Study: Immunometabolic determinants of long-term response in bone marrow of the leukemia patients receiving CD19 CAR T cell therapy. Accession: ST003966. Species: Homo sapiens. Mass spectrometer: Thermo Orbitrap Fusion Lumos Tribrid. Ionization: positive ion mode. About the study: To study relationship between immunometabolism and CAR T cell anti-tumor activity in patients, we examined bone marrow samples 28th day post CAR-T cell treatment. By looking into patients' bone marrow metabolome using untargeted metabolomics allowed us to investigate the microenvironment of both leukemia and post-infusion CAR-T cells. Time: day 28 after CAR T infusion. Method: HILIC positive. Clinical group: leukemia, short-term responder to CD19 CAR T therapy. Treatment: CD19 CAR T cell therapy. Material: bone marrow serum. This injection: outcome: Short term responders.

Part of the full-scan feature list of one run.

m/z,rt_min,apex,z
124.0869,12.85,4.2e5,-
118.0862,12.87,3.2e5,-
83.0603,12.88,6.6e5,-
124.0869,12.95,4.9e5,-
104.1070,12.95,4.1e5,-
80.1310,12.97,6.3e5,1
118.0862,12.97,3.5e5,-
126.1364,13.05,8.8e5,-
126.1364,13.07,8.7e5,-
178.2879,13.07,1.6e5,-
83.0603,13.08,6.8e5,-
124.0869,13.11,5.3e5,-
122.0964,13.11,3.4e5,1
114.0913,13.11,3.3e5,-
74.0964,13.12,9.9e5,-
126.1364,13.14,8.8e5,-
122.0964,13.14,3.8e5,-
83.0604,13.15,7.5e5,-
104.1070,13.15,6.5e5,-
124.0869,13.15,5.2e5,-
178.2903,13.16,1.8e5,-
162.9070,13.17,3.2e5,-
118.0862,13.18,3.3e5,-
104.1069,13.22,4.9e5,-
124.0869,13.26,5.7e5,-
104.1070,13.29,7.3e5,-
114.0913,13.31,3.6e5,-
178.2873,13.31,1.7e5,-
124.0869,13.34,5.7e5,-
83.0603,13.38,7.8e5,-
80.1310,13.40,6.0e5,-
126.1364,13.41,8.8e5,-
83.0603,13.44,8.9e5,-
126.1364,13.48,8.8e5,-
104.1070,13.48,7.3e5,-
114.0913,13.48,3.2e5,-
124.0869,13.51,6.4e5,-
264.1728,13.53,1.9e5,-
178.2873,13.54,1.6e5,-
83.0604,13.55,8.1e5,-
80.1310,13.55,5.7e5,-
126.1364,13.56,8.9e5,-
104.1070,13.57,7.9e5,-
80.1310,13.58,6.2e5,-
74.0964,13.61,1.2e6,-
104.1069,13.62,9.7e5,-
122.0964,13.64,4.5e5,-
83.0603,13.67,8.4e5,-
124.0869,13.67,6.8e5,-
104.1069,13.68,6.0e5,-
126.1364,13.71,7.5e5,-
178.2895,13.73,2.0e5,-
126.1364,13.75,9.4e5,-
74.0964,13.77,1.1e6,-
83.0603,13.77,9.3e5,-
124.0869,13.77,7.1e5,-
104.1070,13.77,5.8e5,-
104.1070,13.82,1.0e6,-
86.0964,13.82,5.1e5,-
81.0447,13.82,4.4e5,-
114.0913,13.84,5.3e5,-
186.9953,13.86,2.2e5,-
126.1364,13.87,9.1e5,-
122.0964,13.87,5.1e5,-
114.0913,13.89,4.0e5,-
104.1070,13.92,9.9e5,-
114.0913,13.94,5.6e5,-
74.0964,13.96,1.1e6,-
83.0603,13.96,1.0e6,-
122.0964,13.96,4.6e5,-
104.1070,13.97,1.0e6,-
122.0964,14.00,5.1e5,-
74.0964,14.01,1.2e6,-
124.0869,14.01,8.1e5,-
83.0603,14.02,1.0e6,-
114.0913,14.04,4.5e5,-
124.0869,14.11,7.5e5,-
86.0964,14.11,4.2e5,-
83.0603,14.14,9.6e5,-
122.0964,14.14,5.5e5,-
114.0913,14.15,5.4e5,-
104.1069,14.17,8.9e5,-
126.1364,14.17,7.8e5,-
83.0603,14.18,1.0e6,-
124.0869,14.18,7.4e5,-
104.1069,14.20,9.8e5,1
86.0964,14.21,4.8e5,-
74.0964,14.23,1.2e6,-
114.0913,14.23,5.4e5,1
81.0447,14.23,4.7e5,-
83.0603,14.24,1.1e6,-
124.0869,14.24,8.1e5,-
126.1364,14.25,8.6e5,-
83.0603,14.32,1.0e6,-
124.0869,14.32,7.9e5,-
114.0913,14.33,5.6e5,-
124.0869,14.36,7.8e5,-
83.0603,14.38,1.1e6,-
104.1069,14.46,1.5e6,1
74.0964,14.46,1.3e6,-
86.0964,14.46,7.0e5,-
186.9953,14.46,3.0e5,-
126.1364,14.49,7.5e5,-
122.0964,14.49,5.8e5,-
74.0964,14.52,1.2e6,-
338.1575,14.53,2.7e5,-
124.0869,14.57,1.1e6,-
114.0913,14.58,5.9e5,-
74.0964,14.60,1.2e6,-
122.0964,14.60,6.2e5,-
86.0964,14.60,4.3e5,-
126.1364,14.61,8.1e5,-
83.0603,14.62,1.3e6,-
114.0913,14.64,4.7e5,-
125.1073,14.66,1.9e6,-
104.1070,14.66,1.1e6,-
114.0913,14.67,6.1e5,-
400.2540,14.67,3.2e5,-
121.0648,14.69,2.8e5,-
122.0964,14.71,6.9e5,-
178.2900,14.71,1.8e5,-
83.0603,14.75,1.2e6,-
124.0869,14.75,9.1e5,-
114.0913,14.75,7.4e5,-
126.1364,14.76,7.1e5,-
208.1696,14.76,3.0e5,-
283.0787,14.76,1.6e5,-
416.2644,14.77,2.2e5,-
74.0964,14.79,1.2e6,-
86.0964,14.79,5.0e5,-
186.9952,14.79,2.2e5,-
124.0869,14.80,9.1e5,-
253.1046,14.83,5.8e5,-
124.0869,14.84,8.2e5,-
114.0913,14.84,6.5e5,-
104.1070,14.86,1.3e6,-
533.2546,14.86,5.4e5,-
484.2538,14.87,3.8e5,-
186.9953,14.87,3.0e5,-
445.1774,14.88,4.6e5,-
280.1366,14.88,4.4e5,-
532.2513,14.89,1.6e6,-
124.0869,14.89,9.4e5,-
266.1653,14.89,5.8e5,-
139.1230,14.89,3.6e5,-
377.1663,14.90,8.6e5,-
194.1175,14.90,4.7e5,-
138.0913,14.90,2.3e5,-
130.1590,14.94,2.7e5,-
91.0542,14.94,2.6e5,-
258.2065,14.94,2.5e5,-
380.1678,14.95,4.0e5,-
228.1959,14.96,1.0e6,-
226.1803,14.96,1.0e6,-
244.1908,14.96,5.1e5,-
238.1438,14.96,3.2e5,-
109.1012,14.96,1.9e5,-
292.1182,14.96,1.8e5,-
399.2506,14.97,1.4e6,-
210.9931,14.97,1.4e6,-
288.2535,14.97,1.1e6,-
149.0961,14.97,1.1e6,-
118.0651,14.97,2.9e5,-
248.1282,14.97,2.7e5,-
148.0968,14.97,2.2e5,-
